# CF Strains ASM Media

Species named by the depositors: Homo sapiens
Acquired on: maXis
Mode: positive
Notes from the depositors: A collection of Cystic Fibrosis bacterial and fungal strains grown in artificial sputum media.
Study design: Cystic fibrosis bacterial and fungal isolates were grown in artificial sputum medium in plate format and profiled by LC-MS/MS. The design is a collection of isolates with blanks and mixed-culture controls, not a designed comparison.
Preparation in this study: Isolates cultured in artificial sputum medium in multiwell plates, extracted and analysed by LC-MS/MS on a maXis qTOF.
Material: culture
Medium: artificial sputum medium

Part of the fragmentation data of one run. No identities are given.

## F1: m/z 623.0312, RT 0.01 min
70-100%:
540.005 623.034
30-70%:
393.970 395.965 455.988 477.992 558.013
10-30%:
206.975 289.946 475.990

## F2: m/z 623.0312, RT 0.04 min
70-100%:
540.010 623.033
30-70%:
477.992
10-30%:
331.952 351.957 413.980 421.771 475.995 541.033 558.014

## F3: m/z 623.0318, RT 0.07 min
70-100%:
540.006
30-70%:
477.990 623.033
10-30%:
289.941 393.970 415.975 455.988 457.984 475.994 558.017

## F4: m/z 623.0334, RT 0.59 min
70-100%:
540.008 623.033
30-70%:
289.944 475.999 477.993
10-30%:
103.015 306.085 393.973 541.015 558.017

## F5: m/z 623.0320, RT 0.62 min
70-100%:
540.004 558.014 623.030
30-70%:
210.046 331.951 415.970 475.991 477.982 540.075 541.006

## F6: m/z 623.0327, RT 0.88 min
70-100%:
540.003 623.029
30-70%:
333.955 475.991 541.010
10-30%:
245.942 353.949 457.983 477.992 558.017

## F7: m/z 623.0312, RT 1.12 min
70-100%:
540.006 623.036
30-70%:
331.954 540.069
10-30%:
141.106 167.948 420.124 475.982 477.992 558.006

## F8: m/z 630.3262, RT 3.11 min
70-100%:
244.131
10-30%:
147.075 189.087 197.130 226.121 240.135 245.134 350.123 594.313 630.336

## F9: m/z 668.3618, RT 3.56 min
70-100%:
229.156
30-70%:
440.255
10-30%:
110.074 169.058 171.072 212.104 213.113 244.135 267.162 662.388

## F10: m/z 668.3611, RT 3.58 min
70-100%:
212.102 229.156
30-70%:
440.249
10-30%:
110.074 278.105 341.180 366.186 441.254 448.224 491.384

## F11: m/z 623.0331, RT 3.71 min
70-100%:
540.011 623.027
30-70%:
248.914
10-30%:
113.072 136.076 223.130 247.939 322.161 361.178 477.989

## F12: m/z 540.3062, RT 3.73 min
70-100%:
200.139 215.140
30-70%:
116.072
10-30%:
129.107 202.141 216.144 228.133 409.247 426.261 537.307

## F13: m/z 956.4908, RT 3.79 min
70-100%:
956.501
30-70%:
358.194 599.307
10-30%:
199.177 303.169 414.188 573.724 600.305 609.170 659.268

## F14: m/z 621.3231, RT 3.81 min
70-100%:
341.186 540.003
30-70%:
147.081 263.097 263.174 320.125 393.975 405.213 433.204 477.989

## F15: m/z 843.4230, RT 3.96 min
70-100%:
843.421
10-30%:
82.949 101.073 120.080 185.131 304.177 362.199 401.228 448.257 714.100

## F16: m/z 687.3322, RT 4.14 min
70-100%:
229.155
30-70%:
440.250
10-30%:
212.106 217.082 230.158 288.120 428.217 441.256 553.336 685.354

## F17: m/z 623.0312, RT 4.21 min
70-100%:
477.996 623.034
30-70%:
120.083 329.947 413.975 455.987 475.990 494.003 541.016 558.007

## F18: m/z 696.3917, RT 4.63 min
70-100%:
245.112
10-30%:
71.915 168.157 200.141 234.124 246.115 356.182 451.255 455.272 583.330

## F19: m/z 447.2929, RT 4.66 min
70-100%:
447.292
10-30%:
102.061 299.676
0-10%:
81.072 123.122 179.141 181.094 216.871 248.825 279.867

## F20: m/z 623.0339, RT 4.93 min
70-100%:
540.005 623.032
30-70%:
169.145 289.936 353.952 395.972 477.994
10-30%:
413.975 416.960 475.993

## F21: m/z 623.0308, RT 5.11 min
70-100%:
623.031
30-70%:
455.987 540.004 558.016
10-30%:
186.047 329.964 331.955 422.972 584.892 621.288

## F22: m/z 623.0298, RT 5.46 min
70-100%:
540.009 623.029
10-30%:
115.040 125.994 286.773 393.982 415.972 450.954 477.991 558.019

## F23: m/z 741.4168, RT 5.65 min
70-100%:
409.161
10-30%:
139.153 148.126 410.165
0-10%:
212.151 227.174 351.236 383.192 390.401 427.145

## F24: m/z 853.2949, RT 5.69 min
70-100%:
409.160 410.162
10-30%:
245.189 267.126 355.294 387.179 424.249 448.127 465.353 811.013

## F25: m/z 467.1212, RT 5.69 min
70-100%:
409.164
10-30%:
124.997 133.109 160.070 186.218 198.991 289.990 396.243 410.169 411.177

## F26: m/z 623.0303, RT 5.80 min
70-100%:
623.033
30-70%:
264.272 282.277 393.969 413.974 455.982 477.982 540.002 541.004 558.006

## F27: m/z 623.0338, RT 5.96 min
70-100%:
540.004 623.032
30-70%:
164.937 455.988 475.994 477.989
10-30%:
125.990 189.025 415.995 540.080

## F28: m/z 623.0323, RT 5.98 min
70-100%:
540.005 623.036
30-70%:
477.982 558.008
10-30%:
241.202 329.954 373.960 450.735 487.251 541.993

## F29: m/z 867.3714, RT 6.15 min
70-100%:
453.167
10-30%:
437.194 454.176 455.160
0-10%:
136.080 412.192 421.106 438.210 456.175 574.138

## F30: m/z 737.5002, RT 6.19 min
70-100%:
737.501
30-70%:
437.191
10-30%:
102.103 117.090 164.004 349.268 438.195 552.685 606.298 644.011

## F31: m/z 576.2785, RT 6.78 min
70-100%:
459.245
30-70%:
104.112 460.249 518.328
10-30%:
86.099 133.064 146.981 313.285 449.197 489.136

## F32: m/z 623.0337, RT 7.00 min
70-100%:
283.020 504.344 504.380 623.030
30-70%:
146.099 166.103 265.016 420.886 429.325 563.231

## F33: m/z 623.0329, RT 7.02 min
70-100%:
540.007 623.027
30-70%:
110.039 275.154 455.983 477.983 558.015
10-30%:
237.071 478.028 533.439

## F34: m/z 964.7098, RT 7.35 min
70-100%:
482.325
30-70%:
341.305 464.312
10-30%:
342.309 421.271 483.327 526.288
0-10%:
240.240 302.308 546.352

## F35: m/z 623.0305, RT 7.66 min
70-100%:
540.002 623.025
30-70%:
46.988 102.065 164.934 264.275 393.962 413.983 477.987 558.009

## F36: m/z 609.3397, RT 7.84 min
70-100%:
609.342
10-30%:
425.409
0-10%:
89.069 95.090 104.112 307.156 341.320 423.239 427.178 532.315

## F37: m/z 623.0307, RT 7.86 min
70-100%:
619.436 620.437 623.032
30-70%:
115.077 125.992 184.075 321.241 475.990 540.009 621.410

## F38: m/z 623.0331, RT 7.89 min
70-100%:
540.009 623.032
30-70%:
125.999 184.075 258.983 343.227 412.431 477.993 542.018 619.440

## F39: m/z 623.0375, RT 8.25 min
70-100%:
540.004 623.035
30-70%:
558.014
10-30%:
242.910 269.706 310.226 311.003 351.952 395.978 570.349

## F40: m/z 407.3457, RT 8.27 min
70-100%:
184.075
10-30%:
177.109 185.074 244.872 250.204 255.104 264.270 265.269 345.006 368.204

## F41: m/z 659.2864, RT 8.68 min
70-100%:
659.290
0-10%:
184.073 227.210 231.083 264.271 299.164 417.992 575.034 583.247 639.316

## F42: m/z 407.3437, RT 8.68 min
70-100%:
184.073 407.341
30-70%:
264.267
10-30%:
86.098 109.100 167.994 182.086 185.081 265.269 292.293

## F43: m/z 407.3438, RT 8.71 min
70-100%:
407.343
30-70%:
184.074
10-30%:
86.099 125.002 166.062 182.085 196.101 264.268
0-10%:
190.970 250.003

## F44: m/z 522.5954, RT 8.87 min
70-100%:
522.595
10-30%:
270.313
0-10%:
139.076 157.096 174.067 271.334 381.326 440.230 472.277 478.688

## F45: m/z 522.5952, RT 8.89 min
70-100%:
522.595
0-10%:
81.077 117.958 146.070 152.103 169.062 176.092 281.259 343.220 519.314

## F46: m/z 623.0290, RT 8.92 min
70-100%:
184.074 540.005 558.021
30-70%:
86.101 109.104 117.092 133.084 264.267 522.026 623.028

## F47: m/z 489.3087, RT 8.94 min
70-100%:
489.311
10-30%:
109.082 138.051 147.114 350.253 364.183 387.362 393.379 405.335 421.420

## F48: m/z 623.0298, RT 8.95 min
70-100%:
623.036
30-70%:
133.093
10-30%:
88.043 96.922 264.269 274.183 341.363 581.103 584.183 604.599

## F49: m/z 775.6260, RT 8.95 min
70-100%:
184.074
10-30%:
146.980
0-10%:
98.986 123.844 138.058 144.061 264.276 393.343 575.503 772.471

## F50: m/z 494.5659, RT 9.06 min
70-100%:
494.566
0-10%:
88.075 102.097 175.081 210.156 242.286 250.066 270.315 306.123 418.265

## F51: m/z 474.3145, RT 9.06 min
70-100%:
362.189
30-70%:
250.064 307.126
10-30%:
297.002 306.126 314.745 363.191 368.319 418.251 460.341

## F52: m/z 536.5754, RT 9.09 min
70-100%:
536.576
10-30%:
109.100 284.293 397.368 496.291
0-10%:
265.233 265.257 285.318 491.349 497.292

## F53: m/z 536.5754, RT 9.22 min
70-100%:
536.574
10-30%:
264.272 282.278 283.277 284.299
0-10%:
225.049 373.325 386.178 437.697 522.808

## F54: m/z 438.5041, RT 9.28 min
70-100%:
438.503
10-30%:
105.077 178.068 206.180 282.280 287.194 352.303 355.282 436.402 436.472

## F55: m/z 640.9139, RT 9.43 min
70-100%:
640.909
30-70%:
87.044 290.089
10-30%:
113.937 116.079 203.132 229.147 242.291 399.257 637.934

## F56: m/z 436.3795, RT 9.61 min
70-100%:
93.080 107.881 121.112 157.016 214.250 249.123 318.323 375.375 434.344
30-70%:
95.091

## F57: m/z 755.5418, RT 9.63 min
70-100%:
184.074
10-30%:
117.094
0-10%:
175.134 186.126 203.129 244.165 695.473 697.483 753.581 755.542

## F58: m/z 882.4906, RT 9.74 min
70-100%:
305.982
10-30%:
130.919 153.093 184.075 283.019 288.182 306.982 376.810 880.471 882.493

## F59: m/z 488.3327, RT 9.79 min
70-100%:
361.192 417.254 473.319
30-70%:
362.199 418.260 474.321
10-30%:
166.088 184.097 188.108 305.133

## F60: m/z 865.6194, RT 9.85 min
70-100%:
865.623
10-30%:
97.104 184.075 208.010 339.291 473.280 495.290 604.535 605.559 730.409

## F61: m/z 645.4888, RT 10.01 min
70-100%:
645.490
10-30%:
643.523
0-10%:
166.083 170.082 222.139 251.271 255.158 490.419 544.379 643.361

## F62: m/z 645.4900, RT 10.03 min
70-100%:
645.491
10-30%:
643.535
0-10%:
98.982 264.267 283.266 286.326 338.197 497.257 505.395 517.544

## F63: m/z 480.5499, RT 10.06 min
70-100%:
480.550
10-30%:
282.324 381.326
0-10%:
109.098 125.108 177.165 242.290 350.302 439.317 439.354

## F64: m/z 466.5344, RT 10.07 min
70-100%:
466.533
0-10%:
105.069 208.132 286.989 368.341 375.318 383.838 394.346 451.521 464.517

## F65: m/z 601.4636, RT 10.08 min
70-100%:
601.466
10-30%:
106.064 175.131 216.160 255.219 429.276 452.302 456.315 560.851 564.468

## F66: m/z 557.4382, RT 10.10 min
70-100%:
557.440
10-30%:
360.340 371.722 538.289 555.483
0-10%:
199.168 254.238 256.268 489.003 535.300

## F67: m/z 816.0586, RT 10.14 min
70-100%:
184.074
10-30%:
117.091 186.124 233.178 273.188 616.604 617.605 634.622 813.684 816.059

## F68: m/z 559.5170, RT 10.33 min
70-100%:
559.516
30-70%:
557.452
10-30%:
149.139 178.092 178.132 321.270 363.174 409.662 443.221 457.285

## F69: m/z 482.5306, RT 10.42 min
70-100%:
480.552 482.532
30-70%:
254.285
10-30%:
97.100 200.982 202.069 258.270 382.341 437.478 464.533

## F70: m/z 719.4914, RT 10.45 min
70-100%:
577.518 578.522
30-70%:
184.073 215.165 575.505
10-30%:
157.121 177.121 264.188 576.505 719.486

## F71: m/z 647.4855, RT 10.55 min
70-100%:
647.487
10-30%:
80.950 124.110 497.285 508.381 560.546 588.454 588.538 589.540 645.363

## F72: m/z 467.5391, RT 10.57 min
70-100%:
467.538
10-30%:
242.287 322.340 326.309
0-10%:
83.089 166.163 244.064 270.317 279.120 406.070

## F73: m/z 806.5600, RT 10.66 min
70-100%:
184.074
30-70%:
738.548
10-30%:
146.983 203.132 261.175 623.502 625.519 748.492 751.517 806.559

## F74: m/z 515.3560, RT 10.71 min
70-100%:
515.354
30-70%:
512.519
10-30%:
90.979 97.104 176.074 202.043 216.935 354.320 453.902 513.527

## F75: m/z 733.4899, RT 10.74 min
70-100%:
184.075
30-70%:
157.124 591.535
10-30%:
203.129 273.195 591.626 592.540 616.498 730.533 731.526

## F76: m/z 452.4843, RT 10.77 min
70-100%:
452.482
10-30%:
102.093 159.031 181.100 226.262 230.253 256.262 270.275 284.322 306.237

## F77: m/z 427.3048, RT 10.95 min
70-100%:
427.306
10-30%:
117.073 123.120 228.246 345.168 369.075 378.916 381.264 412.358 425.450

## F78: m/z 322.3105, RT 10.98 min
70-100%:
322.309
30-70%:
97.056
10-30%:
110.061 111.065 125.081 243.725
0-10%:
91.053 208.168 250.242 320.366

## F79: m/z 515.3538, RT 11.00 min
70-100%:
515.354
10-30%:
158.978 185.175 187.150 253.143 270.316 411.274 476.461 512.467 513.390

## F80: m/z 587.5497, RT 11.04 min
70-100%:
587.550
10-30%:
308.288 585.628
0-10%:
115.078 234.995 242.282 421.325 543.353 565.382 584.617

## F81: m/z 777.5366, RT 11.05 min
70-100%:
775.596 777.533
30-70%:
51.987 157.124 177.115 206.143 214.169 637.559 721.491 722.497

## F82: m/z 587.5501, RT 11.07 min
70-100%:
587.551
10-30%:
519.266 525.344 585.537
0-10%:
138.919 202.142 283.264 434.361 493.397 585.474

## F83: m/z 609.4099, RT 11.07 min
70-100%:
565.571 566.573
30-70%:
204.128 215.155 233.175 279.243 296.260 299.305 327.338 607.643

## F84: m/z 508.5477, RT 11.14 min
70-100%:
508.550
30-70%:
256.262
10-30%:
240.267 505.326
0-10%:
88.079 144.118 268.297 271.271 284.331 299.318

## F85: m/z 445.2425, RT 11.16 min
70-100%:
445.241
10-30%:
149.018 261.114 287.120 287.150 324.105 341.185 399.233 400.229 443.292

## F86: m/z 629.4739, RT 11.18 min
70-100%:
629.473
10-30%:
115.076 206.897 252.116 313.271 317.221 327.330 375.240 412.983 515.475

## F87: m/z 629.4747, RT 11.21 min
70-100%:
629.474
10-30%:
132.107 373.233 459.420 577.472
0-10%:
138.905 223.183 418.996 422.462 604.806

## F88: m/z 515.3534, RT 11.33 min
70-100%:
515.351
10-30%:
210.052 256.282 283.260 284.264 320.302 336.799 427.272 513.417 513.506

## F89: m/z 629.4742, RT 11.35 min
70-100%:
629.475
10-30%:
317.205 318.216 373.234 542.432
0-10%:
226.952 230.147 292.208 599.635 627.363

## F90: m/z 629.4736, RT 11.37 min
70-100%:
629.471
10-30%:
93.885 136.075 313.275 317.207 589.012 627.349 627.621
0-10%:
175.136 241.042

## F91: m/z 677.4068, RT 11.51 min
70-100%:
677.409
10-30%:
78.112 189.082 277.223 309.280 434.352 560.387 575.010 657.502 675.507

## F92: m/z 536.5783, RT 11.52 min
70-100%:
536.577
10-30%:
282.277
0-10%:
97.106 264.270 281.292 282.317 283.284 284.292 299.301 534.092

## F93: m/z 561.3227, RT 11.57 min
70-100%:
559.515
30-70%:
515.319 559.383 561.327
10-30%:
176.068 191.036 284.297 310.315 499.427 558.325

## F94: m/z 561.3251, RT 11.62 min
70-100%:
559.381 559.517
30-70%:
561.320
10-30%:
109.103 172.045 264.262 282.279 501.375 515.313 522.563

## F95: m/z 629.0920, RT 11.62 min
70-100%:
175.131 575.507
30-70%:
177.114 350.268 371.110 423.402 429.786 496.969 497.342 625.663

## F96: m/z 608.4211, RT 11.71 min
70-100%:
608.420
10-30%:
96.924
0-10%:
189.017 222.226 315.995 417.241 545.592 546.600 605.495 605.574

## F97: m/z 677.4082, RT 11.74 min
70-100%:
677.413
10-30%:
158.973 181.089 190.126 206.924 226.965 380.237 525.413 638.135 675.396

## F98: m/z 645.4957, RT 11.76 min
70-100%:
608.425
10-30%:
82.946 118.093 216.924 221.152 370.127 398.833 423.768 519.258 609.428

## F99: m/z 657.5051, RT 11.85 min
70-100%:
657.502
10-30%:
208.900
0-10%:
95.085 114.095 131.035 132.134 510.324 544.498 639.559 654.464

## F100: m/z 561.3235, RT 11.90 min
70-100%:
561.325
30-70%:
559.382 559.515
10-30%:
176.060 226.958 282.303 306.009 429.183 515.314 516.326

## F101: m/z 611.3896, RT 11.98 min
70-100%:
609.338
10-30%:
268.195 282.319 319.223 324.354 563.544 565.562 573.593 592.586 609.516

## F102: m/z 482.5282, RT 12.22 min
70-100%:
480.550
30-70%:
482.523
10-30%:
184.896 212.241 227.255 254.282 258.276 286.312 347.172 464.521

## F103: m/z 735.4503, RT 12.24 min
70-100%:
735.455
30-70%:
184.074
10-30%:
164.006 184.105 193.105 198.112 216.920 591.550 675.524 695.453

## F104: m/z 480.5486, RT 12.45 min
70-100%:
480.544
10-30%:
63.974 80.948 128.073 177.069 227.258 233.160 254.285 256.262 464.518

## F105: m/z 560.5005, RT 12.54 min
70-100%:
560.500
10-30%:
515.324
0-10%:
184.888 258.107 284.287 304.260 333.012 373.978 508.849 513.329

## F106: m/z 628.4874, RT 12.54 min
70-100%:
560.500
10-30%:
176.076 206.140 264.284 527.751 561.503 562.505 583.021 625.338 626.641

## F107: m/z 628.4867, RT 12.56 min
70-100%:
560.499
30-70%:
561.507
10-30%:
264.263
0-10%:
97.032 107.089 274.111 310.757 492.569 494.185 626.638

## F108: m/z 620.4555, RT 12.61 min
70-100%:
560.500
30-70%:
561.501
10-30%:
80.947 85.083 177.122 529.351 562.509 617.396 618.397 618.589

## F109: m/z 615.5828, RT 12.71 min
70-100%:
615.581
30-70%:
560.501
10-30%:
107.969 121.105 132.098 147.079 203.070 218.919 569.471 573.363

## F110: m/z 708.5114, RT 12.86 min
70-100%:
495.269 551.328 607.387 663.455
30-70%:
496.264 552.335 608.391 664.458
10-30%:
439.204 609.378

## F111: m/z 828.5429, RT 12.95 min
70-100%:
166.099
10-30%:
164.107 165.118 168.141 170.100 220.955 607.394 617.521 630.618 663.453

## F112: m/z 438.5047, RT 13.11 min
70-100%:
438.504
10-30%:
162.053 173.083 176.072 255.235 422.378
0-10%:
85.109 200.203 212.236 296.880

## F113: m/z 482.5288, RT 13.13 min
70-100%:
480.551
30-70%:
482.530
10-30%:
175.028 282.317 464.524
0-10%:
185.890 241.048 242.284 268.301 413.052

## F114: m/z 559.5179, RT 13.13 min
70-100%:
559.516
10-30%:
184.891 226.962 253.111 332.878 367.198 423.132 461.271 556.583 557.586

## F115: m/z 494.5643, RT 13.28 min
70-100%:
494.566
10-30%:
86.099 313.029
0-10%:
93.075 98.986 185.968 216.888 243.306 295.182 397.233

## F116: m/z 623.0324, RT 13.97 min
70-100%:
540.005 623.032
30-70%:
393.966 413.980 475.986 478.002
10-30%:
269.953 455.988 457.977 558.013

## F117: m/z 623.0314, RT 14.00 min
70-100%:
540.010 623.028
30-70%:
558.014
10-30%:
205.978 351.961 395.974 413.976 476.020 477.991 541.008
